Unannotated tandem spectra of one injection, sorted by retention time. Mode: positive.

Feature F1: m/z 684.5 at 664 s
m/e;norm. int.
133.1;49
141.2;26
185.1;33
228.2;29
477.8;21
679.4;27
681.4;28
682.1;47
682.5;51
682.5;25
682.8;42
684.1;114
684.5;999
684.6;34

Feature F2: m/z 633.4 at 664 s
m/e;norm. int.
133.1;69
177.1;28
199.1;36
205.1;31
243.2;29
304.1;28
345.2;28
630.4;40
630.7;32
631.5;63
631.9;31
633.4;999
633.7;31
633.8;42

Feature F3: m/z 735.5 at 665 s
m/e;norm. int.
133.1;25
250.2;23
293.7;22
387.2;21
503.3;21
683.8;22
688.4;24
732.1;127
732.5;114
732.8;104
733.1;56
733.5;34
733.5;64
735.5;999

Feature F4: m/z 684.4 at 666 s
m/e;norm. int.
103.1;44
117.1;48
133.1;60
175.1;39
639.4;58
639.7;40
640.1;46
681.4;39
682.4;99
682.8;81
684.1;131
684.2;37
684.4;999
684.8;48

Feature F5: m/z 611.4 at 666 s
m/e;norm. int.
133.1;50
141.2;34
166.1;32
177.1;39
183.1;33
283.2;34
431.2;48
590.7;29
591.0;52
609.4;65
609.7;38
611.0;56
611.4;999
611.5;101

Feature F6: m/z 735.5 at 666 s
m/e;norm. int.
133.1;96
141.2;48
229.2;46
250.2;41
257.2;41
688.1;57
731.5;44
732.1;184
732.5;195
732.8;163
733.1;86
733.5;95
733.9;40
735.5;999

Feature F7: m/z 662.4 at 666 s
m/e;norm. int.
177.1;57
331.2;41
439.2;35
453.3;41
495.2;81
551.3;52
607.4;66
608.4;36
639.7;63
659.5;113
660.5;82
662.4;999
662.5;47
662.7;48

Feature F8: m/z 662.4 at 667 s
m/e;norm. int.
133.1;52
144.1;46
495.3;62
496.3;38
551.3;50
552.3;40
607.4;38
608.4;36
639.4;36
659.5;104
660.5;60
662.4;999
662.5;32
662.8;32

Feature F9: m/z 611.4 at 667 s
m/e;norm. int.
103.1;45
151.1;37
175.1;32
177.1;57
199.1;34
205.1;34
210.1;40
294.7;35
590.7;40
609.4;117
609.7;91
611.1;36
611.4;999
611.5;81

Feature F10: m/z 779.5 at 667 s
m/e;norm. int.
141.2;73
177.1;106
189.0;39
199.1;68
227.2;40
228.2;53
242.1;39
250.2;53
361.2;41
389.2;36
438.3;39
713.5;52
777.5;56
779.5;999

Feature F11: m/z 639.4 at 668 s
m/e;norm. int.
133.1;193
141.2;128
147.1;76
199.1;113
233.2;81
301.2;111
331.2;89
591.4;81
615.1;93
639.2;140
639.4;914
639.5;93
639.7;90
639.7;999

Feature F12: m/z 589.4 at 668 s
m/e;norm. int.
161.0;40
191.0;39
191.1;59
195.1;39
240.2;38
294.2;57
317.2;52
329.2;38
395.3;37
586.5;41
587.4;112
587.5;39
589.4;999
589.5;61

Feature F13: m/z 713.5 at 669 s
m/e;norm. int.
117.1;37
133.1;44
144.1;31
175.1;43
201.2;43
213.1;32
236.2;31
249.1;34
273.2;31
337.7;28
445.3;34
689.1;32
711.5;96
713.5;999

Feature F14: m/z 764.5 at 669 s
m/e;norm. int.
117.1;57
133.1;120
141.2;51
177.1;49
191.1;58
199.1;50
243.2;55
373.2;52
489.3;54
722.5;66
761.5;133
762.5;101
764.5;999
764.8;55

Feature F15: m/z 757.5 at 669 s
m/e;norm. int.
117.1;44
141.2;44
177.1;51
199.2;40
217.1;33
221.2;33
233.2;32
272.2;43
703.4;33
737.4;35
754.6;35
755.5;101
755.8;67
757.5;999

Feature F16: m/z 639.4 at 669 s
m/e;norm. int.
117.1;116
141.2;141
142.2;94
147.1;105
595.4;102
621.4;121
637.4;210
637.5;163
639.1;130
639.4;801
639.5;100
639.5;196
639.6;103
639.7;999

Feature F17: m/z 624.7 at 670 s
m/e;norm. int.
331.9;18
394.0;45
414.0;19
416.0;20
456.0;24
476.0;29
478.0;52
540.0;129
541.0;19
558.0;50
622.0;999
623.0;210
624.7;112
625.1;96

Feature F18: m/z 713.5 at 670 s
m/e;norm. int.
171.2;43
191.1;31
227.1;37
243.2;51
279.2;37
303.2;36
317.2;41
688.4;35
688.8;37
710.5;33
711.5;67
711.8;37
713.5;999
713.6;59

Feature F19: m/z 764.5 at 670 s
m/e;norm. int.
133.1;76
146.1;41
177.1;76
188.0;37
199.1;66
257.2;41
257.2;40
331.2;36
387.2;49
717.5;36
722.4;38
761.5;51
762.5;89
764.5;999

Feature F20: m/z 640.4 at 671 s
m/e;norm. int.
133.1;44
141.2;70
166.1;43
199.1;42
234.2;40
238.1;44
243.2;42
283.2;41
387.2;65
417.2;54
638.9;44
640.1;156
640.4;999
640.7;44

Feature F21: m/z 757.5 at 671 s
m/e;norm. int.
117.1;49
141.2;56
205.1;55
228.2;65
257.2;91
265.2;44
272.2;41
279.2;41
521.3;45
737.5;46
755.5;73
755.8;157
757.1;65
757.5;999

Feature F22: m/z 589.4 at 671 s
m/e;norm. int.
161.0;73
177.1;145
195.1;61
199.2;60
225.1;49
233.0;54
387.2;58
397.7;53
401.2;73
525.8;61
586.0;52
587.4;153
589.4;999
589.5;52

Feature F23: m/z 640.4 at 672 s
m/e;norm. int.
117.1;37
133.1;51
141.2;49
199.2;47
343.2;32
395.3;37
438.3;34
445.3;30
563.4;33
595.4;37
619.7;44
640.1;73
640.4;999
640.6;34

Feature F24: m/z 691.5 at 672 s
m/e;norm. int.
117.1;69
133.1;63
180.1;35
188.1;40
279.2;39
668.4;58
688.1;64
688.4;135
688.8;111
688.9;39
689.1;80
689.4;47
689.5;65
691.5;999

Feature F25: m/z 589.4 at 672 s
m/e;norm. int.
89.1;36
103.1;73
133.1;73
172.4;35
174.1;45
175.6;38
191.1;47
331.3;37
445.3;39
468.3;35
586.4;42
587.4;72
587.5;35
589.4;999

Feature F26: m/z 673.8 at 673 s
m/e;norm. int.
117.1;111
141.2;104
177.1;257
188.1;104
286.2;91
331.2;118
417.2;95
563.4;96
640.9;94
670.9;111
673.4;925
673.5;999
673.8;687
674.1;485

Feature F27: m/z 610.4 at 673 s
m/e;norm. int.
141.2;163
175.1;127
177.1;213
195.1;87
198.4;89
199.2;96
233.0;82
283.3;102
316.2;143
373.2;156
431.3;84
610.1;827
610.4;999
610.7;524

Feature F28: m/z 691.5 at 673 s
m/e;norm. int.
117.1;69
133.1;57
141.2;42
166.1;52
177.1;55
215.2;47
620.9;39
688.1;74
688.4;86
688.8;95
689.1;68
689.4;57
691.5;999
691.8;41

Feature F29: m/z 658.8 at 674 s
m/e;norm. int.
117.1;103
133.1;99
141.2;133
144.1;95
147.1;121
166.1;160
181.1;147
243.1;104
250.2;102
331.2;130
656.4;131
658.4;116
658.8;999
659.1;877

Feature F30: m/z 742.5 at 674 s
m/e;norm. int.
117.1;51
124.1;42
141.2;51
147.1;45
177.1;76
191.0;45
228.2;38
272.2;44
303.2;46
317.2;45
431.3;44
740.5;80
742.1;64
742.5;999

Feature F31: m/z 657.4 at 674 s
m/e;norm. int.
133.1;696
144.1;562
177.1;559
188.1;598
199.2;590
232.1;503
257.2;629
294.2;555
323.2;527
331.2;590
389.2;732
654.4;999
655.4;590
655.5;570

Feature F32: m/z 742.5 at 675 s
m/e;norm. int.
103.1;42
117.1;74
133.1;40
141.2;52
171.2;45
177.1;75
227.1;44
276.1;42
403.2;38
445.3;38
722.5;43
742.1;63
742.5;999
742.6;57

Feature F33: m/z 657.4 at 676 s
m/e;norm. int.
117.1;526
133.1;630
134.1;522
158.1;542
203.1;488
211.1;488
331.2;469
375.2;519
417.2;669
621.4;557
635.4;476
654.1;934
655.4;999
657.5;830

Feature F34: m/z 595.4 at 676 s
m/e;norm. int.
133.1;433
172.1;284
191.1;277
199.1;495
218.1;344
247.1;292
352.2;504
390.2;302
451.2;262
475.3;311
595.1;581
595.4;999
595.5;761
595.7;781

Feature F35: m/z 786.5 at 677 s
m/e;norm. int.
133.1;176
141.2;78
174.4;55
177.1;57
228.2;67
331.2;56
463.2;78
579.3;69
721.0;74
737.5;56
784.5;62
786.2;130
786.5;999
786.8;75

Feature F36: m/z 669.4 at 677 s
m/e;norm. int.
103.1;68
117.1;63
124.1;79
133.1;103
141.2;72
147.1;65
175.1;68
177.1;71
257.2;75
618.0;73
622.0;456
623.0;86
667.7;113
669.4;999

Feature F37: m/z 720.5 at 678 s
m/e;norm. int.
102.1;67
117.1;87
133.1;267
141.2;217
177.1;277
191.1;66
199.2;73
240.2;66
243.2;80
257.2;74
382.2;77
444.8;74
717.5;82
720.5;999

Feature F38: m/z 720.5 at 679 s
m/e;norm. int.
102.1;118
117.1;110
133.1;88
141.2;109
161.1;100
166.1;192
171.2;111
177.1;134
199.2;94
265.1;100
343.2;115
717.4;120
720.4;143
720.5;999

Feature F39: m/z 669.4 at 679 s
m/e;norm. int.
124.1;81
133.1;189
141.2;74
175.1;151
177.1;111
199.1;142
243.2;85
243.2;95
311.3;91
345.2;91
499.3;73
622.0;594
623.0;93
669.4;999

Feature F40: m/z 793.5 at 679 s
m/e;norm. int.
147.1;81
175.1;88
185.2;83
209.6;76
215.2;94
229.2;93
331.3;97
592.4;82
707.4;79
790.5;93
791.5;103
791.5;137
793.5;999
793.9;83

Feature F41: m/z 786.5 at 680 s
m/e;norm. int.
117.1;141
177.1;108
184.1;93
200.1;89
250.7;117
287.2;95
301.2;162
373.2;99
417.2;85
431.3;86
505.3;84
679.5;93
784.2;88
786.5;999

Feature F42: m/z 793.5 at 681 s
m/e;norm. int.
133.1;139
141.2;75
151.1;123
177.6;80
189.1;74
191.1;89
257.1;93
317.2;93
562.8;74
685.4;73
790.9;108
791.6;112
793.4;77
793.5;999

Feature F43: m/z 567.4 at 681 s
m/e;norm. int.
78.8;73
108.6;79
155.1;72
158.0;74
173.1;84
186.6;78
221.7;76
237.1;82
246.9;136
293.1;76
346.2;79
367.2;86
567.4;999
567.5;108

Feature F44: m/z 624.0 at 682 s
m/e;norm. int.
289.9;13
332.0;17
352.0;14
394.0;41
414.0;28
416.0;24
456.0;29
476.0;34
478.0;50
540.0;124
541.0;13
558.0;54
622.0;999
624.0;20

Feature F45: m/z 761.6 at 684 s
m/e;norm. int.
133.1;194
177.1;238
228.1;103
235.2;102
250.2;128
250.7;90
309.2;90
359.2;96
719.9;116
721.9;116
737.9;141
738.9;105
739.9;229
761.6;999

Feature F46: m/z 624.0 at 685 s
m/e;norm. int.
332.0;15
352.0;13
394.0;27
414.0;33
416.0;24
456.0;29
458.0;14
476.0;42
478.0;49
540.0;133
541.0;15
558.0;45
622.0;999
624.0;25

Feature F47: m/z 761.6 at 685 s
m/e;norm. int.
199.2;158
205.1;99
221.1;114
221.7;128
272.2;142
389.2;112
478.0;154
499.3;121
719.9;101
721.9;154
723.9;120
739.9;145
761.6;999
761.7;206

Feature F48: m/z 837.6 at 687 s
m/e;norm. int.
133.1;479
135.9;383
143.0;454
148.1;626
173.1;353
237.5;389
272.2;611
273.2;525
301.2;373
309.2;570
393.2;373
451.7;368
834.6;419
837.6;999

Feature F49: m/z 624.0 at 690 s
m/e;norm. int.
289.9;12
332.0;15
394.0;27
414.0;20
416.0;18
456.0;25
458.0;11
476.0;34
478.0;40
540.0;124
541.0;15
558.0;43
622.0;999
624.0;31

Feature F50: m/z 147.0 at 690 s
m/e;norm. int.
55.2;102
83.8;85
98.4;160
99.2;98
101.1;107
104.0;999
106.0;440
107.0;189
122.0;535
122.0;112
123.0;111
124.0;690
132.0;473
134.0;473

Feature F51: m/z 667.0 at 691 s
m/e;norm. int.
129.1;46
206.2;53
210.1;50
249.2;47
294.2;49
383.8;47
386.8;49
478.0;66
540.0;84
607.4;62
622.0;999
623.0;198
663.8;51
664.4;58

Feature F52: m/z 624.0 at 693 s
m/e;norm. int.
289.9;13
332.0;20
352.0;11
394.0;35
414.0;19
416.0;21
456.0;34
476.0;36
478.0;55
540.0;128
541.0;22
558.0;54
622.0;999
624.0;31

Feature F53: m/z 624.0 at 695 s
m/e;norm. int.
289.9;18
332.0;29
352.0;21
394.0;37
414.0;23
416.0;19
456.0;30
476.0;33
478.0;63
540.0;137
541.0;26
558.0;64
622.0;999
624.0;24

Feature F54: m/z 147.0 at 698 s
m/e;norm. int.
92.4;124
94.5;83
103.0;111
104.0;594
106.0;245
111.5;90
111.8;80
122.0;999
124.0;620
125.0;80
131.0;127
132.0;908
133.0;100
134.0;760

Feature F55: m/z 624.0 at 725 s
m/e;norm. int.
269.9;11
332.0;17
352.0;13
394.0;41
414.0;25
416.0;17
456.0;28
476.0;29
478.0;57
540.0;133
541.0;16
558.0;41
622.0;999
624.0;20

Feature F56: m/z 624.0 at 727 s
m/e;norm. int.
289.9;11
332.0;18
352.0;13
394.0;27
414.0;20
416.0;18
456.0;27
476.0;36
478.0;62
540.0;137
541.0;22
558.0;37
622.0;999
624.0;24

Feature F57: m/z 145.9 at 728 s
m/e;norm. int.
61.4;102
72.5;139
88.9;92
90.9;97
104.0;801
105.0;110
106.0;420
121.9;122
122.0;999
123.0;170
124.0;583
132.0;883
133.0;104
134.0;221

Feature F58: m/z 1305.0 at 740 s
m/e;norm. int.
252.1;85
294.1;93
359.4;95
419.1;166
622.0;149
683.9;245
702.0;999
703.0;285
704.0;456
712.0;190
725.0;123
951.2;104
1286.9;103
1305.0;92

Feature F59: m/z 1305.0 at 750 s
m/e;norm. int.
683.9;206
685.0;64
702.0;999
702.0;131
702.1;65
703.0;125
704.0;471
705.0;112
712.0;290
727.0;64
791.7;61
918.2;66
935.1;64
1305.0;117

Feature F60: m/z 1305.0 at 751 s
m/e;norm. int.
375.0;48
538.7;85
683.9;141
685.9;97
702.0;999
702.1;67
703.0;131
704.0;380
705.1;48
710.2;51
712.0;125
846.7;58
933.5;49
1305.0;133

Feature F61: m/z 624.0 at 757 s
m/e;norm. int.
289.9;10
332.0;16
352.0;11
394.0;32
414.0;20
416.0;17
456.0;26
476.0;27
478.0;55
540.0;115
541.0;18
558.0;41
622.0;999
624.0;23

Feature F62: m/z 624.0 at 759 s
m/e;norm. int.
332.0;18
352.0;12
394.0;35
414.0;21
416.0;22
456.0;29
476.0;29
478.0;54
540.0;123
541.0;18
558.0;43
622.0;999
624.0;24

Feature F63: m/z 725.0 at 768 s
m/e;norm. int.
521.8;67
622.0;82
637.9;96
639.9;81
644.0;80
682.0;81
683.9;139
702.0;999
703.0;155
704.0;244
712.0;116
713.9;93
714.9;73
725.0;83

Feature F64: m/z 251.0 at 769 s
m/e;norm. int.
52.9;104
114.0;177
115.0;168
115.8;96
116.0;999
118.0;94
132.0;93
134.0;209
167.9;304
171.0;103
178.9;159
185.9;98
188.3;114
188.9;96

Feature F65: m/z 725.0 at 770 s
m/e;norm. int.
102.1;142
497.2;141
582.0;215
602.0;250
647.9;183
682.0;362
684.0;309
684.9;214
685.9;274
702.0;999
703.0;320
704.0;360
712.0;274
713.0;159

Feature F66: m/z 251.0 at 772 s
m/e;norm. int.
114.0;288
116.0;999
118.0;194
133.0;122
134.0;246
135.0;287
160.9;109
161.9;107
183.0;111
185.9;116
201.4;116
202.0;124
209.9;111
228.5;121

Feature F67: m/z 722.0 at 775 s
m/e;norm. int.
95.1;148
244.0;163
253.9;134
256.0;134
336.2;132
519.7;165
521.8;132
593.3;159
615.8;136
681.9;525
682.0;136
683.9;165
702.0;999
703.0;201

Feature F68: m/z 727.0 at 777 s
m/e;norm. int.
419.7;167
485.0;209
617.9;156
619.9;147
622.0;152
639.9;162
682.0;188
684.0;374
685.0;137
702.0;999
703.0;177
704.0;668
714.0;190
725.0;186

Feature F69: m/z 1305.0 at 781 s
m/e;norm. int.
268.0;45
683.9;121
685.7;52
685.9;126
686.9;52
702.0;999
702.0;44
703.0;154
704.0;456
705.0;56
712.0;166
714.0;87
1305.0;174
1305.1;45

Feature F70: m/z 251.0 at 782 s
m/e;norm. int.
113.0;84
116.0;999
117.0;219
134.0;311
143.4;92
147.1;83
152.0;81
165.1;100
167.9;81
168.9;84
171.9;100
190.9;80
203.9;98
227.0;101

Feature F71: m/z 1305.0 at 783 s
m/e;norm. int.
46.3;44
602.0;49
603.0;46
683.9;146
684.9;59
685.9;43
702.0;999
703.0;163
704.0;350
704.9;178
712.0;157
713.0;48
713.9;105
1305.0;130

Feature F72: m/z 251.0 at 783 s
m/e;norm. int.
65.3;88
114.0;233
116.0;999
123.9;90
134.0;353
142.0;88
149.1;102
171.5;85
185.0;132
185.9;155
192.9;88
195.0;92
196.9;106
212.9;85

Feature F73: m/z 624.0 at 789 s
m/e;norm. int.
332.0;16
352.0;13
394.0;30
414.0;23
416.0;19
456.0;23
476.0;23
478.0;45
540.0;118
541.0;15
558.0;34
622.0;999
624.0;19

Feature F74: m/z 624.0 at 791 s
m/e;norm. int.
332.0;19
352.0;14
394.0;28
414.0;25
416.0;19
456.0;25
476.0;30
478.0;55
540.0;116
541.0;17
558.0;34
622.0;999
624.0;20

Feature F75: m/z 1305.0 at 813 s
m/e;norm. int.
433.0;66
622.0;67
681.9;73
682.9;75
683.9;141
685.9;103
702.0;999
703.0;219
704.0;313
705.0;79
712.0;149
714.0;89
754.4;60
1305.0;137

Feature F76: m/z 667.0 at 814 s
m/e;norm. int.
256.0;60
267.1;60
270.9;89
293.9;65
332.0;67
346.4;57
398.9;60
425.6;61
454.4;60
540.0;107
622.0;999
622.1;112
622.2;70
623.0;211

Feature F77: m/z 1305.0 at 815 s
m/e;norm. int.
572.2;90
623.0;101
681.8;91
683.9;288
684.9;150
685.9;85
702.0;999
703.0;264
704.0;436
705.0;113
712.0;385
714.0;165
930.1;85
1305.0;161

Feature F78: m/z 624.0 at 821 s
m/e;norm. int.
289.9;17
332.0;18
352.0;14
394.0;37
414.0;20
416.0;18
456.0;27
476.0;32
478.0;49
540.0;124
541.0;15
558.0;34
622.0;999
624.0;22

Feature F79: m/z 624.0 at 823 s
m/e;norm. int.
289.9;13
332.0;24
352.0;13
394.0;35
414.0;20
416.0;24
456.0;35
476.0;32
478.0;58
540.0;125
541.0;18
558.0;40
622.0;999
624.0;23

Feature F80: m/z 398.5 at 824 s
m/e;norm. int.
116.0;999
118.0;303
134.0;213
137.0;138
142.0;227
229.9;158
252.9;142
274.9;138
293.0;159
296.0;185
312.0;173
332.0;149
355.9;159
372.0;221

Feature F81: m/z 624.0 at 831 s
m/e;norm. int.
332.0;15
352.0;12
394.0;30
414.0;22
416.0;25
456.0;31
476.0;29
478.0;48
540.0;127
541.0;12
558.0;38
622.0;999
624.0;27

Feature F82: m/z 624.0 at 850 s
m/e;norm. int.
289.9;12
332.0;17
352.0;16
394.0;32
414.0;18
416.0;18
456.0;19
476.0;32
478.0;49
540.0;129
541.0;23
558.0;44
622.0;999
624.0;25

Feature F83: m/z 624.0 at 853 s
m/e;norm. int.
289.9;14
332.0;17
352.0;13
394.0;30
414.0;20
416.0;21
456.0;26
476.0;27
478.0;55
540.0;125
541.0;13
558.0;44
622.0;999
624.0;21

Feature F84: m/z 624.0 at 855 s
m/e;norm. int.
289.9;17
332.0;24
352.0;17
394.0;34
414.0;26
416.0;25
456.0;28
476.0;31
478.0;60
540.0;140
541.0;26
558.0;50
622.0;999
624.0;27

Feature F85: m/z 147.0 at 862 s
m/e;norm. int.
51.7;80
76.4;98
96.4;84
102.0;91
104.0;499
105.0;97
106.0;250
107.0;98
120.1;81
122.0;999
123.0;142
124.0;729
132.0;429
134.0;695

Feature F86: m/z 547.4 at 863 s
m/e;norm. int.
142.0;72
160.5;66
181.1;69
218.2;74
220.1;67
328.2;74
335.8;72
352.4;75
378.9;66
452.7;75
545.3;77
545.4;132
547.4;999
547.5;77

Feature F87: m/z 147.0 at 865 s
m/e;norm. int.
52.9;112
60.8;71
103.3;75
104.0;511
104.9;67
105.0;153
106.0;532
121.5;92
122.0;879
123.0;91
123.9;72
124.0;999
132.0;705
134.0;462

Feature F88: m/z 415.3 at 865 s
m/e;norm. int.
165.1;88
200.0;78
201.0;78
219.1;79
222.9;85
226.9;96
235.8;95
274.0;87
313.2;82
316.9;82
339.7;91
358.2;79
413.3;184
415.3;999

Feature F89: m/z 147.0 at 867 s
m/e;norm. int.
58.2;86
95.6;72
104.0;833
104.9;96
105.0;69
105.0;74
106.0;374
121.0;90
122.0;717
124.0;999
125.0;108
132.0;554
133.0;73
134.0;543

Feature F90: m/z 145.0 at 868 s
m/e;norm. int.
56.2;55
69.7;74
89.1;67
92.6;78
101.4;74
104.0;563
106.0;303
114.4;78
121.7;76
122.0;999
123.0;102
124.0;467
132.0;543
134.0;370

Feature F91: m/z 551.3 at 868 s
m/e;norm. int.
133.1;65
139.1;82
181.6;68
193.0;64
254.0;71
301.4;67
327.2;65
356.2;72
402.3;67
415.3;92
481.3;72
545.3;66
551.2;72
551.3;999

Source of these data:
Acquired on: maXis
Study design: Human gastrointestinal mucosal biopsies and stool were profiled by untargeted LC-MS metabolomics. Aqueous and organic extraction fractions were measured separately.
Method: aqueous extract, maXis
Run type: blank
Dataset: Human dataset
Repository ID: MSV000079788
